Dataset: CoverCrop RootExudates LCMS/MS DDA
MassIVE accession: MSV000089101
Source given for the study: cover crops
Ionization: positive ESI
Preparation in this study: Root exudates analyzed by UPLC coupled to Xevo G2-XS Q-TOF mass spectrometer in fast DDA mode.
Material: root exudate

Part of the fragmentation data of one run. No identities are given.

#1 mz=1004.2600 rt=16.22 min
- m/z: 1004.2669; Int: 100
- m/z: 993.1652; Int: 13
- m/z: 971.2206; Int: 32
- m/z: 784.9813; Int: 18
- m/z: 433.0906; Int: 10
- m/z: 430.0980; Int: 12
- m/z: 372.0823; Int: 11
- m/z: 274.1518; Int: 17
- m/z: 248.1693; Int: 10
- m/z: 161.1001; Int: 10

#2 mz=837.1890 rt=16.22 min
- m/z: 558.7663; Int: 89
- m/z: 548.8455; Int: 53
- m/z: 370.7969; Int: 53
- m/z: 360.0707; Int: 100
- m/z: 359.0543; Int: 56
- m/z: 355.0651; Int: 50
- m/z: 257.0355; Int: 53
- m/z: 222.0865; Int: 72
- m/z: 221.0934; Int: 61
- m/z: 175.0389; Int: 61
- m/z: 165.1092; Int: 53

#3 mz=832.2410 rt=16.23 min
- m/z: 832.2451; Int: 9
- m/z: 757.2231; Int: 4
- m/z: 723.9648; Int: 3
- m/z: 664.4177; Int: 3
- m/z: 618.4973; Int: 4
- m/z: 577.1201; Int: 9
- m/z: 504.1117; Int: 10
- m/z: 503.1204; Int: 13
- m/z: 431.0891; Int: 5
- m/z: 430.0952; Int: 5
- m/z: 429.0992; Int: 14
- m/z: 428.1083; Int: 5
- m/z: 420.3926; Int: 4
- m/z: 415.0395; Int: 9
- m/z: 356.0694; Int: 33
- m/z: 355.0853; Int: 27
- m/z: 355.0706; Int: 100
- m/z: 341.0227; Int: 9
- m/z: 295.1000; Int: 9
- m/z: 281.0664; Int: 9
- m/z: 281.0493; Int: 20
- m/z: 253.0623; Int: 3
- m/z: 222.0891; Int: 10
- m/z: 221.0989; Int: 7
- m/z: 221.0824; Int: 13

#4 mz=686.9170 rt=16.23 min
- m/z: 686.9081; Int: 54
- m/z: 674.7886; Int: 26
- m/z: 673.9487; Int: 37
- m/z: 660.4265; Int: 100
- m/z: 660.3865; Int: 24
- m/z: 652.3948; Int: 29
- m/z: 616.3387; Int: 29
- m/z: 604.9765; Int: 30
- m/z: 594.7337; Int: 30
- m/z: 575.1650; Int: 34
- m/z: 545.4521; Int: 24
- m/z: 355.2786; Int: 23
- m/z: 277.1371; Int: 24
- m/z: 261.0490; Int: 24
- m/z: 150.0656; Int: 30
- m/z: 123.1186; Int: 40

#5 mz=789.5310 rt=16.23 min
- m/z: 758.0297; Int: 28
- m/z: 722.9753; Int: 29
- m/z: 659.3848; Int: 39
- m/z: 622.2944; Int: 100
- m/z: 557.9644; Int: 38

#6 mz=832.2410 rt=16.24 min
- m/z: 832.2402; Int: 26
- m/z: 791.5328; Int: 3
- m/z: 787.5995; Int: 4
- m/z: 761.5159; Int: 5
- m/z: 504.0963; Int: 5
- m/z: 503.1101; Int: 16
- m/z: 430.0956; Int: 4
- m/z: 429.0843; Int: 5
- m/z: 369.1166; Int: 6
- m/z: 356.0780; Int: 12
- m/z: 356.0613; Int: 3
- m/z: 355.0734; Int: 100
- m/z: 341.0303; Int: 6
- m/z: 341.0139; Int: 10
- m/z: 328.8616; Int: 5
- m/z: 295.1129; Int: 3
- m/z: 283.0576; Int: 4
- m/z: 282.0400; Int: 3
- m/z: 281.0581; Int: 29
- m/z: 281.0493; Int: 21
- m/z: 246.0820; Int: 4
- m/z: 223.0652; Int: 4
- m/z: 222.0876; Int: 7
- m/z: 221.0881; Int: 13
- m/z: 207.0390; Int: 8
- m/z: 147.0648; Int: 3

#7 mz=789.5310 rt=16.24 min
- m/z: 789.5417; Int: 100
- m/z: 705.6439; Int: 6
- m/z: 704.6345; Int: 5
- m/z: 690.9508; Int: 5
- m/z: 660.1789; Int: 7
- m/z: 620.5061; Int: 5
- m/z: 609.3945; Int: 5
- m/z: 505.2651; Int: 6
- m/z: 499.4152; Int: 7
- m/z: 493.9343; Int: 5
- m/z: 349.2701; Int: 5

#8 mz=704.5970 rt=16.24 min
- m/z: 682.0939; Int: 71
- m/z: 677.4398; Int: 58
- m/z: 664.5766; Int: 100
- m/z: 659.3751; Int: 65
- m/z: 532.0006; Int: 58
- m/z: 475.3575; Int: 58
- m/z: 431.0879; Int: 61
- m/z: 273.1185; Int: 58

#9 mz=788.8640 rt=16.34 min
- m/z: 788.8648; Int: 100
- m/z: 766.0227; Int: 7
- m/z: 762.4165; Int: 5
- m/z: 748.9854; Int: 21
- m/z: 747.5787; Int: 5
- m/z: 716.4266; Int: 7
- m/z: 704.6231; Int: 13
- m/z: 665.3821; Int: 9
- m/z: 641.4319; Int: 5
- m/z: 561.0977; Int: 6
- m/z: 532.3380; Int: 6
- m/z: 523.3760; Int: 15
- m/z: 477.8949; Int: 11
- m/z: 350.0147; Int: 5
- m/z: 311.0083; Int: 5
- m/z: 279.2387; Int: 5
- m/z: 231.0509; Int: 5
- m/z: 107.9690; Int: 6

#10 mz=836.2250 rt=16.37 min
- m/z: 801.3870; Int: 16
- m/z: 781.5580; Int: 18
- m/z: 751.5068; Int: 14
- m/z: 707.9564; Int: 34
- m/z: 655.5754; Int: 14
- m/z: 635.4224; Int: 27
- m/z: 507.0894; Int: 14
- m/z: 504.0836; Int: 18
- m/z: 502.9941; Int: 14
- m/z: 492.9080; Int: 23
- m/z: 460.9288; Int: 18
- m/z: 433.0805; Int: 14
- m/z: 371.0922; Int: 15
- m/z: 360.0783; Int: 18
- m/z: 359.0813; Int: 24
- m/z: 359.0560; Int: 15
- m/z: 358.0660; Int: 62
- m/z: 357.0734; Int: 100
- m/z: 356.0866; Int: 18
- m/z: 355.0666; Int: 69
- m/z: 343.0089; Int: 23
- m/z: 282.0521; Int: 35
- m/z: 281.0557; Int: 14
- m/z: 243.9535; Int: 19
- m/z: 221.0946; Int: 25
- m/z: 156.9488; Int: 18
- m/z: 150.0667; Int: 14

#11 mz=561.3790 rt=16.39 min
- m/z: 515.3682; Int: 34
- m/z: 375.2088; Int: 45
- m/z: 290.1142; Int: 32
- m/z: 273.1509; Int: 100
- m/z: 268.9596; Int: 86
- m/z: 161.1332; Int: 43
- m/z: 107.9660; Int: 36

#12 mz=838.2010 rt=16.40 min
- m/z: 838.2082; Int: 100
- m/z: 809.8743; Int: 15
- m/z: 796.4688; Int: 9
- m/z: 774.7089; Int: 7
- m/z: 714.0750; Int: 13
- m/z: 696.8745; Int: 8
- m/z: 641.3046; Int: 11
- m/z: 550.0040; Int: 7
- m/z: 536.4486; Int: 8
- m/z: 523.0397; Int: 8
- m/z: 451.8349; Int: 7
- m/z: 431.0888; Int: 9
- m/z: 430.0897; Int: 8
- m/z: 359.0728; Int: 7
- m/z: 358.8412; Int: 8
- m/z: 224.0563; Int: 13
